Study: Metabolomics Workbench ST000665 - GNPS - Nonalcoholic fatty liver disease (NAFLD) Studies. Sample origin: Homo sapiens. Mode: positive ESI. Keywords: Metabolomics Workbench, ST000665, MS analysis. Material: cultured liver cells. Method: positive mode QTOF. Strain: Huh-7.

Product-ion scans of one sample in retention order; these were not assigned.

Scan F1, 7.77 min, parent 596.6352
**Strong [> 15 %]** 587.549, 561.490, 565.561, 59.063, 596.631, 551.547, 327.292, 311.261, 341.307, 578.551, 325.283, 578.575
**Weak [≤ 15 %]** 313.262, 310.305

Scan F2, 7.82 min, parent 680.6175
**Strong [> 15 %]** 663.453, 607.390, 551.327, 495.266
**Weak [≤ 15 %]** 680.619, 100.113, 439.207

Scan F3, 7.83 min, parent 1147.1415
**Strong [> 15 %]** 565.566, 1130.120, 566.570

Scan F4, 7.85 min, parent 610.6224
**Strong [> 15 %]** 575.504, 313.275, 339.291, 311.260, 565.565, 341.305, 337.274
**Weak [≤ 15 %]** 593.512, 310.311, 309.243, 282.280, 263.239

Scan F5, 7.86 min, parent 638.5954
**Strong [> 15 %]** 603.525, 340.294, 339.288, 341.297, 621.537, 338.279
**Weak [≤ 15 %]** 337.275, 313.273, 314.277, 365.303, 602.524, 312.263, 367.315, 283.263

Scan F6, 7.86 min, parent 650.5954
**Strong [> 15 %]** 615.534, 633.543, 340.293, 327.284, 326.278, 341.299, 325.276, 328.295, 339.290, 632.631, 363.285, 364.295, 381.311, 313.271

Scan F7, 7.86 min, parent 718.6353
**Strong [> 15 %]** 577.519, 718.633, 184.074, 100.114, 603.542
**Weak [≤ 15 %]** 658.488, 327.291, 319.197, 345.295, 322.210, 658.459, 320.195, 683.451, 83.088

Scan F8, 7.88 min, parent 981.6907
**Strong [> 15 %]** 787.666, 981.690, 184.074
**Weak [≤ 15 %]** 787.591

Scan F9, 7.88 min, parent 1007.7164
**Strong [> 15 %]** 813.682, 1007.709
**Weak [≤ 15 %]** 184.074

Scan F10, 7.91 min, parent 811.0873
**Strong [> 15 %]** 792.672, 630.618, 264.270, 793.675, 612.609
**Weak [≤ 15 %]** 631.623, 184.075, 648.627, 751.579, 627.588, 282.282, 614.624, 600.604, 252.269

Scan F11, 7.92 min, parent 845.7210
**Strong [> 15 %]** 787.667, 184.075, 787.601
**Weak [≤ 15 %]** 666.639, 828.686, 776.591, 652.595, 648.626

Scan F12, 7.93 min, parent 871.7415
**Strong [> 15 %]** 813.684, 184.075
**Weak [≤ 15 %]** 871.736, 813.611

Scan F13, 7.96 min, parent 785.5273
**Strong [> 15 %]** 767.659, 605.606, 264.269
**Weak [≤ 15 %]** 587.595, 265.273, 184.074, 604.600, 623.619, 766.654, 591.496, 217.019, 589.610, 282.280

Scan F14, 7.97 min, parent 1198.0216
**Strong [> 15 %]** 629.510, 1198.023, 602.565, 591.496, 617.512, 603.503
**Weak [≤ 15 %]** 603.570, 601.564, 579.584, 565.563, 551.501, 1162.835, 313.276

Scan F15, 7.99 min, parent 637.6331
**Strong [> 15 %]** 313.275, 314.278, 602.521, 620.532, 364.294, 363.290
**Weak [≤ 15 %]** 290.257, 289.253, 271.243, 272.246, 342.308, 340.292, 205.195, 341.306

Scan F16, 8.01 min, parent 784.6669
**Strong [> 15 %]** 766.653, 604.600, 184.074, 264.269, 586.588
**Weak [≤ 15 %]** 236.237, 622.612, 643.569, 588.606, 574.592, 282.280

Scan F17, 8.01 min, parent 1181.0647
**Strong [> 15 %]** 612.554, 577.519, 551.503, 313.274, 586.540, 339.290, 1181.060, 595.528
**Weak [≤ 15 %]** 569.512, 341.305

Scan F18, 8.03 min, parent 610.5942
**Strong [> 15 %]** 575.503, 339.289, 311.258, 565.565, 313.274
**Weak [≤ 15 %]** 341.305, 337.273, 310.312, 593.509, 309.322, 264.271, 282.277, 309.241, 270.243

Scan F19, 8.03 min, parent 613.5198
**Strong [> 15 %]** 578.518, 313.272, 340.291, 339.287, 314.276
**Weak [≤ 15 %]** 342.308, 312.262, 596.529, 577.518, 311.258, 341.305, 580.097, 265.252, 239.237

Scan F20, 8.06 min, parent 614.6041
**Strong [> 15 %]** 579.523, 314.278, 340.294, 341.297, 315.281, 313.274, 339.290
**Weak [≤ 15 %]** 597.536, 342.309, 312.263, 578.522, 343.312, 577.519, 311.259

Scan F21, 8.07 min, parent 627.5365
**Strong [> 15 %]** 627.540, 592.540, 339.290
**Weak [≤ 15 %]** 328.293, 327.288, 340.296, 271.242, 591.531, 609.613, 610.550, 265.254, 342.309, 625.548, 341.299

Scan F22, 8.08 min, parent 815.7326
**Strong [> 15 %]** 184.074, 195.037
**Weak [≤ 15 %]** 185.077, 813.086, 797.682, 125.000, 186.079, 86.098

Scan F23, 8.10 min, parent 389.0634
**Strong [> 15 %]** 195.037, 116.969, 371.056
**Weak [≤ 15 %]** 134.979

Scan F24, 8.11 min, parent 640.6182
**Strong [> 15 %]** 605.540, 340.294, 341.297, 339.290, 623.553
**Weak [≤ 15 %]** 604.540, 603.537, 266.258, 265.254

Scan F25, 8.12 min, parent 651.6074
**Strong [> 15 %]** 616.537, 328.294, 327.290, 340.293, 634.548, 339.291, 314.279, 313.275
**Weak [≤ 15 %]** 633.628, 378.309, 364.292, 363.292, 605.537, 352.297

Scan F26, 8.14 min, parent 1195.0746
**Strong [> 15 %]** 612.556, 577.518, 600.558, 565.519, 313.275, 1195.078
**Weak [≤ 15 %]** 341.306, 327.290, 595.532, 339.291, 583.534, 311.260, 573.531, 574.540

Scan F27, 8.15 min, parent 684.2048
**Strong [> 15 %]** 684.202, 429.089, 341.021
**Weak [≤ 15 %]** 355.067, 221.084, 281.052, 207.033, 262.251, 266.999, 359.034, 324.987, 295.103, 475.007, 489.061

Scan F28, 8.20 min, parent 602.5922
**Strong [> 15 %]** 567.527, 262.253, 314.277, 328.293, 329.296
**Weak [≤ 15 %]** 315.279, 313.274, 327.291, 585.538, 342.306, 584.574, 300.262, 343.311, 280.263

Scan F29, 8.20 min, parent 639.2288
**Strong [> 15 %]** 604.536, 339.289, 340.293, 603.534
**Weak [≤ 15 %]** 622.548, 313.274, 314.277, 365.305, 366.309, 341.305, 342.309, 265.252, 337.275, 338.278

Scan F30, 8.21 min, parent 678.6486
**Strong [> 15 %]** 661.566, 643.558, 678.654, 579.588, 340.293, 381.301, 379.307, 378.307, 339.288, 377.301
**Weak [≤ 15 %]** 59.062, 314.278, 341.293, 313.270

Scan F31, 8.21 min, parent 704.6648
**Strong [> 15 %]** 704.667, 184.073
**Weak [≤ 15 %]** 59.063, 185.077, 628.601, 563.505, 687.576, 644.513, 702.429, 195.037, 687.550, 646.617, 111.093, 140.072

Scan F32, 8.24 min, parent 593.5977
**Strong [> 15 %]** 593.595, 310.311, 309.327, 327.337
**Weak [≤ 15 %]** 575.587, 591.697, 338.342, 282.280, 337.358, 355.368, 299.306

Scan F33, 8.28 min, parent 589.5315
**Strong [> 15 %]** 550.630, 59.062
**Weak [≤ 15 %]** 298.341, 554.524, 395.081, 298.357, 370.352, 201.045

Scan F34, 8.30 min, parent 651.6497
**Strong [> 15 %]** 651.649, 59.063, 593.598
**Weak [≤ 15 %]** 310.310, 649.567, 327.338, 309.328, 341.304, 342.310, 616.539, 634.560

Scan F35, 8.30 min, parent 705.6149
**Strong [> 15 %]** 705.606, 59.063
**Weak [≤ 15 %]** 184.074, 310.313, 688.577, 327.333, 688.600, 341.293, 593.592, 340.291, 185.077, 593.617, 309.321, 340.312

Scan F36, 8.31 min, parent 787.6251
**Strong [> 15 %]** 787.626, 195.037, 184.074
**Weak [≤ 15 %]** 593.598, 116.968

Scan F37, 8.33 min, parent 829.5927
**Strong [> 15 %]** 184.074, 811.681, 195.036, 237.084, 829.605, 649.635, 631.620
**Weak [≤ 15 %]** 185.077, 264.269, 116.969, 827.047, 648.628, 619.623, 265.273

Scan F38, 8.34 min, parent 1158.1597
**Strong [> 15 %]** 593.597, 565.566, 1158.152
**Weak [≤ 15 %]** 309.326, 310.311, 327.338

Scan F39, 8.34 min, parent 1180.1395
**Strong [> 15 %]** 1180.137, 615.579, 587.548

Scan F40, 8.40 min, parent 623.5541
**Strong [> 15 %]** 605.608, 59.064, 341.305, 313.276
**Weak [≤ 15 %]** 579.535, 565.573, 265.272, 264.270, 282.284, 587.588, 605.535, 283.285, 339.293, 367.322

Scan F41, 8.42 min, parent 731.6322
**Strong [> 15 %]** 731.622, 184.075, 59.064
**Weak [≤ 15 %]** 195.037, 722.941, 590.517, 185.079, 590.598, 133.087, 729.210, 635.487, 177.110, 134.975, 671.472

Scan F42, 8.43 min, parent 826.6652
**Strong [> 15 %]** 826.659, 685.613
**Weak [≤ 15 %]** 184.075, 397.368, 815.698

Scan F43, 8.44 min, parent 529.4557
**Strong [> 15 %]** 259.171, 165.055, 147.046, 221.121, 473.400, 203.107, 277.181
**Weak [≤ 15 %]** 277.212, 119.054, 405.345, 335.219, 277.172, 188.080

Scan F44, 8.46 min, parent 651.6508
**Strong [> 15 %]** 651.649
**Weak [≤ 15 %]** 59.064, 633.627, 593.598, 605.548, 265.271, 341.308, 339.292, 264.270, 266.277, 313.276, 310.312, 615.621, 327.338

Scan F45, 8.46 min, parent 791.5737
**Strong [> 15 %]** 195.037, 184.074
**Weak [≤ 15 %]** 606.553, 733.569, 185.078, 116.969, 650.519, 186.078, 650.611, 789.079

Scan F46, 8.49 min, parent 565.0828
**Strong [> 15 %]** 371.056, 310.311, 195.037, 282.281
**Weak [≤ 15 %]** 329.008, 309.329, 565.084, 281.298, 299.309, 327.337, 310.998, 116.968, 268.951, 353.047

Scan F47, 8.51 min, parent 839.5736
**Strong [> 15 %]** 645.541, 780.613, 839.566, 217.018, 656.624
**Weak [≤ 15 %]** 821.703, 779.613, 184.076, 654.612, 655.618, 778.621, 837.692, 644.599, 778.587

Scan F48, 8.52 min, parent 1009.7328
**Strong [> 15 %]** 815.698, 1009.727
**Weak [≤ 15 %]** 184.074

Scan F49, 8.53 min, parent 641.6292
**Strong [> 15 %]** 606.551, 342.309, 340.294, 339.290, 341.306
**Weak [≤ 15 %]** 624.564, 605.550, 313.276, 368.326, 314.279, 367.322, 265.254, 604.613, 370.342

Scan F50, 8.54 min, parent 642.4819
**Strong [> 15 %]** 607.556, 341.301, 340.294, 342.310, 343.313, 339.291
**Weak [≤ 15 %]** 606.554, 625.568, 605.550, 314.278

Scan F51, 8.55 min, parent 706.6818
**Strong [> 15 %]** 706.682, 59.064
**Weak [≤ 15 %]** 184.074, 607.617, 630.616, 671.591, 689.589, 648.632, 264.267, 406.341, 407.352, 689.614, 591.536, 339.289

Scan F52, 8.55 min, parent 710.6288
**Strong [> 15 %]** 710.626, 88.077
**Weak [≤ 15 %]** 605.606, 100.114, 604.593, 593.604, 623.630, 632.593, 339.295, 264.270, 650.483, 650.520, 411.327, 59.063

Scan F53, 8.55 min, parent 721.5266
**Strong [> 15 %]** 661.510, 604.605, 321.212, 622.611, 323.227, 377.239
**Weak [≤ 15 %]** 184.075, 580.535, 264.268, 586.588, 236.238, 339.226, 606.572, 574.595

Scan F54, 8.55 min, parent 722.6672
**Strong [> 15 %]** 722.665, 100.114, 605.607
**Weak [≤ 15 %]** 662.508, 623.612, 321.213, 322.214, 604.603, 83.088, 705.499, 323.232, 587.594, 264.272, 236.238

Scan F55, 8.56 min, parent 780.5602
**Strong [> 15 %]** 780.554, 639.605, 720.577, 721.530, 521.458
**Weak [≤ 15 %]** 509.423, 563.462, 721.483, 535.438, 507.401, 661.510, 597.485, 481.389, 745.633

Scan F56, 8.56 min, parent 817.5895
**Strong [> 15 %]** 184.075, 195.037, 185.078
**Weak [≤ 15 %]** 186.078, 817.587, 799.695, 815.085, 116.969, 655.669, 125.001

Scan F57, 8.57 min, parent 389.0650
**Strong [> 15 %]** 195.038, 116.969, 371.055
**Weak [≤ 15 %]** 389.067, 134.979, 152.990

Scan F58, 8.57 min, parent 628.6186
**Strong [> 15 %]** 593.549, 327.291, 341.306, 355.322, 313.275
**Weak [≤ 15 %]** 611.559

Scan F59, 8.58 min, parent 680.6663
**Strong [> 15 %]** 680.664, 593.598, 409.332, 381.300, 575.504, 663.449
**Weak [≤ 15 %]** 645.573, 59.064, 310.312, 663.581, 327.337, 607.396, 309.330, 603.537

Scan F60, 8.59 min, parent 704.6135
**Strong [> 15 %]** 704.604, 687.594, 669.577, 184.074
**Weak [≤ 15 %]** 339.291, 405.337, 327.293, 367.324, 353.307, 377.308, 391.323, 417.334, 343.303, 325.278
